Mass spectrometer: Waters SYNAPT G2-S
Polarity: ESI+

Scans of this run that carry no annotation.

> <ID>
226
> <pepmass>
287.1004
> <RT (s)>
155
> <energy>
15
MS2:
287.1004/100.0,
242.1009/68.3,
174.9650/65.5,
231.0642/63.5,
184.0070/47.3,
201.9930/44.6,
147.0817/39.2,
176.9608/37.2,
199.9788/36.5,
188.1061/35.1,
269.0982/34.4,
103.0548/33.1,
207.0966/33.1,
265.8530/32.4,
142.0520/31.8,
148.0798/31.1,
184.0750/30.4,
198.0149/29.1
$$$$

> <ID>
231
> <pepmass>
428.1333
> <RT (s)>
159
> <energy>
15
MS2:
255.0657/100.0,
251.1263/25.5,
256.0698/14.7,
239.0722/13.1,
428.1347/11.8,
227.0720/9.3,
239.1047/9.1,
137.0255/8.9,
253.1392/8.3,
201.0555/8.2,
211.0288/7.8,
199.0755/7.7,
414.1107/6.6,
414.1194/6.6,
140.0366/6.4,
180.0670/6.2,
279.0638/6.0,
321.0756/5.9
$$$$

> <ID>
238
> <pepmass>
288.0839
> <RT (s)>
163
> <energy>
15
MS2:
143.0728/100.0,
131.0519/21.7,
125.9414/21.1,
117.0724/20.4,
156.0797/18.6,
144.0831/17.9,
228.1082/17.3,
175.1344/15.6,
202.0898/14.9,
142.0644/14.7,
200.0476/13.9,
187.0748/12.9,
189.1177/12.9,
156.0670/12.6,
157.0652/12.6,
173.0760/12.6,
130.0806/12.2,
168.0804/12.2
$$$$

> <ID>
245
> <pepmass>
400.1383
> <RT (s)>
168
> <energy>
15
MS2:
227.1069/100.0,
228.1055/67.6,
225.1453/66.4,
167.1058/64.5,
125.9469/62.4,
149.0991/56.5,
159.1179/55.1,
163.0635/55.1,
147.0797/49.9,
110.0603/47.8,
176.9665/47.8,
206.0849/44.7,
213.0803/44.7,
284.7988/43.7,
382.1982/43.7,
279.1233/42.6,
159.0688/41.6,
177.9702/41.6
$$$$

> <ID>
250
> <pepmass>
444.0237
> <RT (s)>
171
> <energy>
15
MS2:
428.1335/100.0,
323.9950/23.7,
429.1357/23.1,
203.9741/21.9,
176.9643/10.3,
340.9987/7.9,
332.1495/7.0,
267.0649/7.0,
201.0538/6.2,
252.0410/6.0,
410.1224/6.0,
232.9852/5.9,
324.9984/5.6,
387.0026/5.4,
279.0066/5.3,
293.0802/5.0,
430.1400/4.8,
269.0805/4.8
$$$$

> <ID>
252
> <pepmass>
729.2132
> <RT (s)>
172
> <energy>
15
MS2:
232.9855/100.0,
541.2003/21.9,
233.9887/13.1,
343.1876/12.9,
519.2216/10.9,
542.1992/9.0,
365.1696/8.5,
153.0271/6.0,
541.2142/5.4,
588.3455/5.4,
411.0309/5.3,
199.0185/4.2,
520.2285/4.2,
234.9856/4.0,
340.9963/3.9,
681.1048/3.7,
520.2181/3.6,
308.1308/3.6
$$$$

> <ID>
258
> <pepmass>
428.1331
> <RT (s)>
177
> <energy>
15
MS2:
414.1161/100.0,
252.0416/53.2,
428.1339/48.8,
239.0720/32.6,
192.0260/31.4,
211.0743/30.9,
253.1345/30.1,
267.0609/30.0,
140.0355/29.2,
225.0921/24.1,
201.0538/23.8,
303.0671/23.8,
237.0936/23.0,
133.9811/22.7,
134.9904/21.5,
138.0210/21.3,
314.0434/20.4,
321.0778/20.4
$$$$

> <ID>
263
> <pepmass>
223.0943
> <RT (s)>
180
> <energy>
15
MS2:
151.0775/100.0,
119.0767/88.5,
184.0755/76.9,
176.1033/69.2,
133.1041/67.3,
150.0517/63.5,
145.1030/61.5,
158.0466/57.7,
161.9750/57.7,
153.0742/55.8,
139.0578/53.9,
139.0749/53.9,
199.0097/53.9,
137.0258/53.7,
179.9798/51.9,
197.0706/51.9,
137.0716/50.0,
109.9712/48.1
$$$$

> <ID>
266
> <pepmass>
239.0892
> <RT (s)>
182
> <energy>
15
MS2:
239.0891/100.0,
122.0615/37.6,
111.0422/34.6,
141.0680/31.2,
108.0808/24.2,
224.0684/22.6,
131.0868/22.2,
168.9241/21.4,
108.8440/20.5,
129.8788/20.5,
136.8664/20.5,
179.0720/19.2,
195.1041/19.2,
135.0467/18.8,
136.8403/18.8,
163.0628/18.8,
132.0798/18.4,
179.0357/17.5
$$$$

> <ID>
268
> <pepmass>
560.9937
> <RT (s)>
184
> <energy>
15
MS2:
543.3209/100.0,
175.1202/56.5,
185.1651/51.1,
385.1248/35.7,
555.8361/28.8,
487.2253/26.4,
183.1489/24.4,
165.0547/19.5,
227.1141/19.0,
442.2764/17.5,
453.1654/16.4,
209.0620/15.4,
455.9324/15.1,
115.0863/14.9,
229.1392/14.4,
508.2821/14.1,
239.7765/13.9,
221.1049/12.6
$$$$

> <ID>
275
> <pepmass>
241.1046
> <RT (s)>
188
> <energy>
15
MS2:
129.0672/100.0,
150.9068/84.8,
183.0570/72.9,
130.0641/71.2,
224.1305/71.2,
147.9956/67.8,
216.1052/67.8,
121.0660/62.7,
197.0833/62.7,
107.9928/59.3,
143.0867/59.3,
165.0700/57.6,
135.0511/55.9,
139.9913/54.0,
105.0716/52.5,
123.1159/52.5,
149.9747/52.5,
119.0744/50.8
$$$$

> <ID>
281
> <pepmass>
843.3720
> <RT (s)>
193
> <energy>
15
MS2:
843.3666/100.0,
728.3472/19.0,
832.8667/15.9,
733.7980/15.3,
832.3680/13.9,
815.3615/12.6,
353.1810/12.1,
828.1206/12.1,
821.0449/11.7,
833.1223/10.0,
703.3965/9.3,
697.3425/8.8,
766.3796/8.6,
825.8214/8.6,
832.1141/8.0,
291.1324/7.9,
836.0326/7.9,
389.2091/7.7
$$$$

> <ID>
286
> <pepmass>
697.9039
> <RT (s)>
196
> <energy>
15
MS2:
675.0937/100.0,
694.7000/63.3,
661.3248/58.4,
230.0636/37.2,
686.3216/37.2,
667.2911/32.9,
672.2756/31.9,
675.6812/31.9,
678.0950/31.4,
557.5947/29.0,
694.8956/29.0,
566.6431/28.5,
638.9017/28.5,
672.4785/27.5,
630.9723/26.6,
683.7010/26.1,
480.1032/25.1,
552.6832/25.1
$$$$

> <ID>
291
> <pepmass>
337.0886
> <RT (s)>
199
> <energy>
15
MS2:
120.0800/100.0,
125.0256/79.8,
199.8050/46.0,
124.0003/42.8,
199.0156/42.1,
120.0853/41.4,
105.0704/40.8,
280.1641/37.4,
100.0203/36.6,
199.0755/36.6,
133.9824/35.8,
302.0869/32.7,
115.0529/31.9,
235.0704/31.9,
195.8459/30.4,
209.0968/30.4,
103.0524/28.8,
165.0729/28.1
$$$$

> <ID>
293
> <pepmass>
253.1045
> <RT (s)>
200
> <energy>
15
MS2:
130.0480/100.0,
141.0717/89.7,
188.9231/80.3,
253.1034/48.5,
135.0146/43.8,
105.0701/41.7,
182.0882/41.7,
138.0669/39.6,
173.0300/37.5,
138.9486/36.5,
151.0628/36.5,
169.0962/36.5,
132.9048/34.4,
139.0542/34.4,
241.1010/33.4,
221.0766/30.2,
132.9277/28.1,
196.0973/28.1
$$$$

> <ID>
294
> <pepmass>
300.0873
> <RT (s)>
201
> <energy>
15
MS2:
125.0973/100.0,
130.0623/97.9,
144.1044/93.7,
132.1019/86.8,
242.0409/78.6,
141.0717/75.8,
212.1082/74.4,
125.1007/66.5,
131.0521/64.8,
147.0819/64.8,
240.1010/57.9,
150.0118/56.5,
202.8959/56.5,
117.0597/54.8,
145.0676/52.4,
162.1127/52.4,
106.0679/49.6,
188.0852/48.2
$$$$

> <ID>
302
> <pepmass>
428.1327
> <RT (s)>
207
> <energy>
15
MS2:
414.1175/100.0,
267.0654/29.0,
252.0432/28.1,
415.1180/22.4,
211.0750/20.8,
201.0552/20.8,
138.0193/18.7,
257.0798/16.1,
157.0634/14.5,
140.0339/14.4,
368.1132/14.4,
239.0706/13.8,
428.1320/13.0,
269.0780/12.3,
402.3016/12.2,
293.0811/11.4,
175.0748/10.8,
223.0778/10.5
$$$$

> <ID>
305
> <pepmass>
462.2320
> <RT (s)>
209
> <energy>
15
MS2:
462.2337/100.0,
265.0415/76.9,
444.2252/28.4,
429.1342/26.6,
193.0510/25.3,
144.1026/23.7,
286.1985/21.8,
444.2102/21.4,
428.1322/18.8,
430.1404/17.3,
286.2050/15.8,
429.1418/15.7,
141.1012/12.8,
287.1366/12.6,
193.0595/11.9,
420.1431/11.1,
301.8523/9.8,
287.1248/9.1
$$$$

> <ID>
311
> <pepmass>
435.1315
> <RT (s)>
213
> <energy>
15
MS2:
301.1226/100.0,
395.1627/98.5,
331.2199/68.7,
224.0078/67.2,
309.1242/64.2,
114.0562/58.2,
307.1448/58.2,
226.0850/56.7,
223.8633/55.2,
351.0976/55.2,
254.9212/52.2,
159.0903/50.7,
279.0163/50.7,
279.0857/50.7,
303.1268/50.7,
259.0984/46.3,
377.2115/46.3,
259.1125/44.8
$$$$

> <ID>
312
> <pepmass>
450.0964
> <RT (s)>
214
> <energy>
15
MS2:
275.1231/100.0,
436.1037/63.4,
277.1407/49.0,
433.1540/46.2,
140.0698/45.5,
432.1085/42.1,
212.9022/39.3,
170.0657/38.6,
330.0041/33.8,
363.0947/30.3,
187.0764/29.7,
231.0318/27.6,
159.0824/25.5,
277.1237/25.5,
287.0380/25.5,
201.0922/24.8,
168.1406/24.1,
231.0687/24.1
$$$$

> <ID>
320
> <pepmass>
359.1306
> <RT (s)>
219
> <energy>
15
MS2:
183.0988/100.0,
359.1314/27.0,
329.8035/19.5,
184.1019/13.9,
270.1133/11.9,
314.8623/11.2,
166.0891/11.0,
232.9083/10.5,
260.9874/10.1,
237.1292/9.6,
212.9683/9.2,
245.9726/9.2,
125.9363/8.7,
159.0459/8.7,
281.7395/8.7,
233.1118/8.5,
343.0925/8.5,
168.0836/8.3
$$$$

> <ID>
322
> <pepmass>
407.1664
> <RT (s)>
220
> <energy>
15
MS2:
231.1355/100.0,
231.0976/41.1,
231.1097/25.1,
233.1110/24.0,
367.0837/23.7,
250.0601/20.1,
113.0441/18.4,
368.0856/18.4,
407.1659/18.4,
189.0913/16.6,
212.0444/16.6,
343.1564/15.9,
232.0994/15.6,
225.0971/15.2,
234.1094/14.5,
291.0594/14.5,
230.0106/14.1,
154.0262/13.8
$$$$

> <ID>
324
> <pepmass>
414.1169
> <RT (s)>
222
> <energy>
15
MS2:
267.0606/100.0,
201.0546/87.2,
253.0908/65.4,
364.0854/63.1,
239.0690/60.4,
211.0762/54.2,
223.0745/52.2,
235.0757/51.7,
165.0002/51.1,
268.0696/49.5,
239.0342/47.3,
143.0442/45.7,
382.0956/44.0,
242.0566/41.9,
241.0868/40.8,
240.0787/39.9,
257.0795/38.9,
126.0178/37.8
$$$$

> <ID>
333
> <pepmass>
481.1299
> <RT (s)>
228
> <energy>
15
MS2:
305.0990/100.0,
306.1035/19.9,
307.1131/7.6,
191.9883/7.4,
304.0353/6.4,
306.0531/5.7,
305.1347/4.9,
305.0414/4.3,
103.0582/4.1,
232.0164/4.1,
481.1320/4.0,
260.0471/3.9,
434.8845/3.4,
305.0514/3.3,
304.0574/3.2,
287.0844/3.2,
355.7780/3.1,
395.1888/3.1
$$$$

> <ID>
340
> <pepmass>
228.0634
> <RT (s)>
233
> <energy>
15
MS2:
177.9550/100.0,
197.0840/73.2,
128.0616/66.1,
189.0282/60.7,
114.0903/51.8,
134.8944/50.0,
155.0835/50.0,
173.0373/50.0,
182.1066/50.0,
144.9240/48.2,
131.0876/44.7,
213.0643/44.7,
211.0719/42.8,
211.9906/39.3,
112.0230/37.5,
167.2092/37.5,
185.0611/37.5,
180.0854/35.7
$$$$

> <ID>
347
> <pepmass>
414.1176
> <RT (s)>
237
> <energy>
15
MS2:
211.0742/100.0,
239.0664/86.9,
242.0572/82.6,
117.0715/72.1,
241.0846/69.7,
187.0779/63.3,
237.1099/63.3,
127.0559/59.0,
384.1492/59.0,
311.8362/57.9,
283.0939/55.8,
382.0908/55.7,
268.0956/47.2,
105.0698/46.1,
181.9998/45.1,
374.0938/45.1,
400.1070/45.1,
301.7529/44.0
$$$$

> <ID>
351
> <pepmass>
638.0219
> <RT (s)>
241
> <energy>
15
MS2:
543.3246/100.0,
214.0821/96.0,
613.8741/77.2,
145.0605/69.3,
159.1133/57.9,
117.0667/53.8,
486.3030/49.9,
141.1030/49.3,
613.3710/47.6,
544.3289/47.3,
285.1542/41.1,
175.1182/40.3,
614.3754/38.8,
232.0910/37.4,
186.0874/34.8,
227.1136/29.2,
127.0872/26.8,
114.0910/26.5
$$$$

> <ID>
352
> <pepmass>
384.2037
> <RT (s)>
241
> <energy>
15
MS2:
384.2039/100.0,
323.0811/20.4,
314.0961/18.2,
359.7699/18.2,
240.0256/17.9,
252.1044/17.9,
178.9468/17.1,
284.7929/15.3,
179.0403/14.3,
271.3200/14.3,
119.0505/13.6,
184.0485/13.6,
178.1344/13.2,
164.9971/12.5,
209.1104/12.4,
279.0932/12.1,
179.0881/11.8,
211.1131/11.8
$$$$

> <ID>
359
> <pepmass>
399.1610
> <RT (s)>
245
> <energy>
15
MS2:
382.0920/100.0,
392.0737/88.7,
242.1230/87.1,
384.1457/75.8,
274.1216/72.6,
280.2479/70.9,
340.0045/70.9,
224.0931/67.7,
175.0736/67.5,
291.1640/66.1,
296.0774/64.5,
322.2609/62.9,
178.0845/60.9,
172.0059/59.7,
151.9932/58.1,
235.1002/54.8,
247.2343/54.8,
251.1605/51.6
$$$$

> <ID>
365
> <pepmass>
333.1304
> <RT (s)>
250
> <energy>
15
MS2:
242.9778/100.0,
162.0904/86.0,
111.0110/80.7,
221.0651/79.0,
218.8428/73.7,
191.0714/71.9,
209.0529/71.9,
265.0831/71.9,
121.1006/63.1,
250.9817/63.1,
154.9598/61.4,
254.0609/61.4,
174.0367/59.7,
329.0085/57.9,
175.0588/54.4,
193.9864/54.4,
203.0029/54.4,
188.1512/54.2
$$$$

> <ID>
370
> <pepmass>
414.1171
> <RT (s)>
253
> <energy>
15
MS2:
201.0580/100.0,
373.1940/66.4,
209.0522/62.4,
227.0569/57.8,
237.1126/55.2,
237.1056/50.7,
129.9710/45.6,
333.0485/45.6,
232.0535/41.6,
240.9203/41.6,
170.0624/40.6,
207.1071/39.6,
168.9963/38.6,
301.1383/38.6,
140.0690/36.6,
235.1151/34.6,
264.0719/34.6,
206.0864/33.7
$$$$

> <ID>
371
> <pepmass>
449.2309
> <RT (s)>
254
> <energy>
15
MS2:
431.1410/100.0,
430.1399/70.7,
412.1285/30.2,
323.0846/24.0,
413.1352/23.4,
269.0703/21.3,
268.0687/21.2,
449.2352/19.5,
432.1486/18.2,
270.0730/17.9,
267.0643/16.0,
432.1043/15.3,
203.0597/14.2,
435.9890/13.4,
341.0924/11.2,
201.0527/11.0,
156.0537/10.7,
322.0763/10.6
$$$$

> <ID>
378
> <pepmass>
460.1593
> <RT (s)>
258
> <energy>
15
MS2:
428.1331/100.0,
429.1361/22.4,
267.0652/19.9,
321.0757/17.8,
410.1222/14.2,
201.0549/11.3,
339.0859/8.3,
252.0415/8.1,
154.0498/7.6,
269.0806/6.9,
293.0796/6.6,
241.0854/6.1,
253.0860/4.5,
322.0787/4.4,
430.1388/4.4,
239.0712/4.3,
392.1129/3.8,
211.0750/3.8
$$$$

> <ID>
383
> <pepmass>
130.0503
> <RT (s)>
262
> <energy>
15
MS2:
103.0541/100.0,
128.0493/23.3,
102.0459/14.7,
126.0126/9.6,
104.0598/9.2
$$$$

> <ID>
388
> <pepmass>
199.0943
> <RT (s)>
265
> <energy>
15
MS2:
155.0524/100.0,
141.0714/91.5,
145.1018/91.5,
127.0578/83.0,
138.9977/83.0,
119.0209/74.5,
157.9821/70.2,
120.9530/68.1,
182.0550/66.0,
186.1073/61.7,
120.9777/59.6,
130.9544/55.3,
128.0643/46.8,
135.0807/44.5,
139.9811/44.1,
112.0489/42.6,
119.0327/38.3,
165.0708/36.2
$$$$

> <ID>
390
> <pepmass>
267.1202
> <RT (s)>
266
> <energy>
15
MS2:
130.0493/100.0,
156.8919/95.5,
171.1127/67.0,
185.0579/50.0,
166.9332/48.9,
110.0713/44.3,
124.1116/43.2,
139.0543/43.2,
192.9122/42.0,
195.9132/42.0,
149.9092/41.3,
197.0697/38.6,
108.0990/35.2,
226.0843/35.2,
111.9971/34.1,
131.0145/34.1,
134.0362/33.9,
132.8999/33.0
$$$$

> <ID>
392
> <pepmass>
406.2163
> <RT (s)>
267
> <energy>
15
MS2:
406.2162/100.0,
236.9857/23.7,
149.1924/9.4,
361.3446/8.3,
237.9889/8.2,
319.9711/6.2,
233.1141/6.0,
252.0093/5.9,
347.9966/4.9,
129.1454/4.5,
233.8037/4.4,
148.1183/4.4,
274.7584/4.4,
349.0702/4.4,
283.1865/4.3,
330.2862/4.3,
353.1293/4.2,
398.1098/4.0
$$$$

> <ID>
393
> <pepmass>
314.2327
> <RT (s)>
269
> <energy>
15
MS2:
129.0704/100.0,
150.0320/94.9,
211.1035/78.0,
116.9558/74.6,
165.0700/72.7,
195.8672/71.2,
133.1029/69.5,
229.0678/66.1,
209.1287/61.0,
162.9177/59.3,
212.0158/59.3,
147.0814/57.6,
172.1210/57.6,
182.0588/55.9,
203.0743/55.9,
130.0772/54.2,
228.0772/54.2,
141.0695/52.5
$$$$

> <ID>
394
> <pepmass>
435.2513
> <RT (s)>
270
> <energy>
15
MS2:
259.0982/100.0,
230.0389/40.3,
119.0528/39.5,
213.2575/37.3,
233.9834/37.3,
295.0198/36.6,
249.8425/31.5,
283.0649/31.5,
227.1289/30.7,
183.9683/30.0,
233.1152/30.0,
195.9897/28.5,
360.9796/28.5,
174.0120/27.8,
319.8402/27.8,
188.0133/26.3,
235.0915/25.6,
259.0885/24.4
$$$$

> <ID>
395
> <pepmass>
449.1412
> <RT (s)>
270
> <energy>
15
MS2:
203.0735/100.0,
274.1441/92.0,
203.0667/45.9,
275.1457/44.2,
115.0551/30.5,
257.1118/30.5,
275.1233/30.5,
204.0720/23.8,
137.0602/20.5,
175.0744/18.5,
188.0498/17.6,
199.1105/17.3,
321.0336/17.0,
160.0533/16.4,
274.1087/14.4,
228.0679/13.8,
147.0831/11.5,
227.8562/11.5
$$$$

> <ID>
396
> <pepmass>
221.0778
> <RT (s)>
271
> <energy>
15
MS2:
204.9827/100.0,
131.0742/86.9,
130.0631/84.2,
132.0818/84.2,
168.0338/79.0,
192.0927/73.7,
116.0577/73.5,
138.0654/71.0,
157.8885/71.0,
124.9919/65.8,
137.0061/65.8,
205.0003/63.1,
179.9829/60.5,
210.0157/60.5,
205.0561/57.9,
121.9939/52.6,
180.0943/52.6,
167.0189/51.8
$$$$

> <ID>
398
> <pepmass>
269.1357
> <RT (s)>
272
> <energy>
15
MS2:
269.1329/100.0,
166.9357/61.8,
167.0528/49.8,
228.1052/42.4,
226.0635/40.0,
105.9444/39.6,
243.9310/38.7,
132.9028/37.8,
166.0775/36.9,
226.0717/36.3,
167.0718/36.0,
269.1387/35.3,
130.0527/35.1,
153.0711/35.1,
187.9719/34.1,
176.9491/32.3,
194.1398/32.3,
138.1536/29.5
$$$$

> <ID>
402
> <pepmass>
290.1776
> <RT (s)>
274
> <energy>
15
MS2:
129.0696/100.0,
132.9755/71.4,
117.0725/68.6,
209.0894/66.2,
206.9893/64.3,
235.0614/64.3,
211.0645/61.4,
149.0947/58.6,
163.9801/58.6,
209.0824/58.4,
150.1015/54.3,
149.1073/52.9,
141.9720/51.4,
227.0743/51.4,
231.8644/48.6,
271.9545/48.6,
265.0993/45.7,
273.0543/45.7
$$$$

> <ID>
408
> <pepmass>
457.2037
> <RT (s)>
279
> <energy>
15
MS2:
375.1106/100.0,
321.0757/58.8,
267.0641/56.4,
393.1217/52.8,
428.1287/51.0,
281.1740/49.2,
281.1678/48.5,
302.0917/43.8,
109.9828/36.0,
183.9789/32.4,
241.0481/29.4,
263.0756/28.8,
155.0842/27.7,
419.1829/27.0,
136.9870/24.6,
287.0501/24.6,
416.1419/24.6,
182.0696/24.0
$$$$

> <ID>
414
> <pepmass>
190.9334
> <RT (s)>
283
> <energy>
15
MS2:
134.9758/100.0,
149.0965/89.7,
103.0535/84.6,
153.0678/84.6,
139.0412/74.4,
121.0667/66.7,
105.0354/64.1,
153.9883/59.0,
117.0701/56.4,
119.0862/50.3,
122.0716/48.7,
152.0808/48.7,
165.0757/48.7,
177.1353/43.0,
114.9596/41.0,
107.0500/40.9,
156.1445/38.5
$$$$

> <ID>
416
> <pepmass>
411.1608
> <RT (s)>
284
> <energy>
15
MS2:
235.1288/100.0,
199.0224/54.2,
180.0462/37.9,
166.0837/31.6,
258.0188/27.0,
374.0916/19.1,
406.1338/18.8,
107.0718/18.4,
349.1140/17.7,
181.0104/16.4,
403.1700/16.3,
237.1501/16.0,
287.3233/15.0,
245.2177/14.6,
291.2637/14.3,
394.9391/14.3,
125.0439/13.9,
119.0719/13.6
$$$$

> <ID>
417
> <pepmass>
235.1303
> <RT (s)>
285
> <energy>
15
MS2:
177.9195/100.0,
178.9806/100.0,
132.9020/95.1,
132.9076/74.4,
160.9682/60.3,
176.1172/51.3,
209.0264/47.4,
133.9108/46.1,
133.9813/44.9,
145.0701/44.9,
179.0818/44.9,
162.0096/43.6,
167.9181/39.7,
205.0882/39.6,
149.9049/39.2,
110.9770/37.2,
142.9695/37.2,
155.2032/35.9
$$$$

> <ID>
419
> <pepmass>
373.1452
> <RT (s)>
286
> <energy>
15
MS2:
197.1190/100.0,
203.1068/90.6,
359.1963/78.1,
180.1397/76.6,
155.1178/76.1,
321.9505/75.0,
168.0234/65.4,
119.0873/64.1,
158.0289/60.9,
220.0203/60.9,
180.0272/59.4,
111.9631/57.8,
217.1187/51.6,
282.0877/51.6,
206.8244/50.0,
274.0848/50.0,
147.1747/46.9,
157.0894/46.9
$$$$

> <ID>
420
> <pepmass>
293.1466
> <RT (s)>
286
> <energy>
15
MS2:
145.0634/100.0,
118.0775/65.3,
144.1270/58.6,
167.9185/56.0,
197.0134/46.7,
107.0484/45.3,
196.8656/44.0,
235.0663/42.7,
238.0210/42.7,
247.0883/42.7,
184.0541/41.3,
266.1122/41.3,
130.9568/40.0,
163.1104/40.0,
136.9335/38.7,
197.1294/38.7,
122.9894/37.3,
219.0811/37.3
$$$$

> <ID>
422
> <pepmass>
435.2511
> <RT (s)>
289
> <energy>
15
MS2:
435.2491/100.0,
255.1583/31.1,
153.1324/23.0,
394.2341/22.9,
141.0796/21.9,
405.0380/21.9,
404.2416/21.5,
259.1460/21.0,
356.3318/20.6,
375.9366/20.1,
209.0857/19.2,
219.0361/18.3,
144.1040/17.9,
248.8307/17.4,
201.0501/16.9,
261.1216/16.5,
281.9399/16.5,
322.9138/16.5
$$$$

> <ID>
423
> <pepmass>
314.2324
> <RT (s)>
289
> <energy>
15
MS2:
142.0790/100.0,
202.9617/92.6,
223.0349/77.9,
233.0755/64.7,
245.0947/64.7,
252.1359/61.8,
105.0002/57.4,
238.0869/52.9,
263.1760/51.5,
115.0546/50.0,
185.9781/48.5,
201.1607/48.5,
233.0862/48.5,
140.9905/44.1,
230.0489/44.1,
197.1357/42.7,
221.0481/42.7,
164.1477/41.2
$$$$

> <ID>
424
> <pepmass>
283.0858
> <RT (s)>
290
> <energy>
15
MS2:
225.9360/100.0,
105.0694/88.5,
167.0839/73.6,
157.0994/71.9,
151.1112/67.1,
143.0490/63.8,
129.0715/62.3,
181.1002/59.0,
141.0568/57.4,
178.0062/50.7,
134.9893/48.8,
139.0414/47.5,
155.0510/47.5,
245.9578/45.9,
228.9231/42.6,
238.0836/41.0,
255.1364/41.0,
133.9813/39.4
$$$$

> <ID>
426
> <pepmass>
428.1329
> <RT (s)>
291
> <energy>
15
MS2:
343.8337/100.0,
255.1108/90.4,
179.0181/89.1,
115.0559/72.2,
301.2933/71.2,
207.0480/69.9,
187.0786/68.5,
295.0966/67.1,
251.1620/64.4,
414.1236/61.4,
227.0620/60.3,
338.0250/58.9,
124.8991/56.2,
154.0099/54.8,
239.0655/54.8,
309.9590/53.4,
414.1139/52.7,
179.0340/52.1
$$$$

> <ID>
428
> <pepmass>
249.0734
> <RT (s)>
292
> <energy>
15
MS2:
149.9071/100.0,
132.9048/69.3,
150.9160/39.9,
167.9188/19.3,
190.9339/17.8,
134.8994/12.4,
120.0352/9.5,
161.8867/9.5,
232.7318/9.0,
235.0850/8.1,
141.0553/7.9,
140.0173/7.4,
167.0717/7.1,
175.1876/7.1,
131.0872/6.9,
195.0119/6.5,
149.0582/5.6,
188.0850/5.6
$$$$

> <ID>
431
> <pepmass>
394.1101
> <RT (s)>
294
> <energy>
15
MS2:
347.9606/100.0,
271.1071/72.9,
221.0103/67.1,
169.1385/61.3,
156.1049/55.7,
357.1162/55.7,
197.0836/52.9,
162.0967/51.4,
230.0297/51.4,
273.0981/51.4,
347.1095/47.1,
186.0914/44.1,
293.3610/42.8,
223.9809/41.4,
232.8353/41.4,
298.0324/41.4,
217.0932/40.0,
202.1197/38.6
$$$$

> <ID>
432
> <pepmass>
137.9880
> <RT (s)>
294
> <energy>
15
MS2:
132.9954/100.0,
116.9708/73.9
$$$$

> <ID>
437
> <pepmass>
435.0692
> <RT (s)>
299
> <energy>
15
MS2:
353.1006/100.0,
355.1116/41.6,
323.0879/36.5,
332.1198/34.5,
354.0991/29.9,
435.0701/29.9,
318.1290/27.4,
324.0606/27.4,
190.0084/23.8,
180.0810/22.8,
369.2284/22.3,
126.0343/19.8,
319.1046/17.2,
397.7827/16.7,
173.0260/16.2,
212.0102/16.2,
311.8314/15.7,
137.0615/14.7
$$$$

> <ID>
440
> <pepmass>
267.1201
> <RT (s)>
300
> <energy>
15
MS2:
267.1194/100.0,
156.8873/12.7,
153.0569/12.0,
193.1320/11.0,
161.0986/9.5,
139.0878/8.0,
170.9458/7.3,
119.0870/7.2,
157.8903/6.3,
166.9314/6.0,
228.0241/6.0,
147.9098/5.9,
165.0600/5.8,
135.0837/5.7,
148.9267/5.7,
161.1050/5.7,
251.2908/5.3,
207.0837/5.2
$$$$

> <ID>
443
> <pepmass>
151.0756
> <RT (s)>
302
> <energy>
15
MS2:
151.0788/100.0,
113.9675/73.3,
126.0468/73.3,
110.9908/60.0,
104.0496/44.4,
132.9991/33.3,
118.9206/31.1
$$$$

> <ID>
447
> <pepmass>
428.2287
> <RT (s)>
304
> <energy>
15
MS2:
428.2312/100.0,
428.2227/34.3,
120.0534/12.2,
131.0866/10.6,
304.7899/10.6,
193.1802/10.1,
123.0543/9.1,
253.1422/9.1,
273.8586/8.7,
162.0754/8.5,
265.7974/7.9,
254.1419/7.5,
148.0790/7.1,
389.0953/7.1,
389.2247/6.9,
226.0626/6.7,
255.9351/6.7,
179.0785/6.5
$$$$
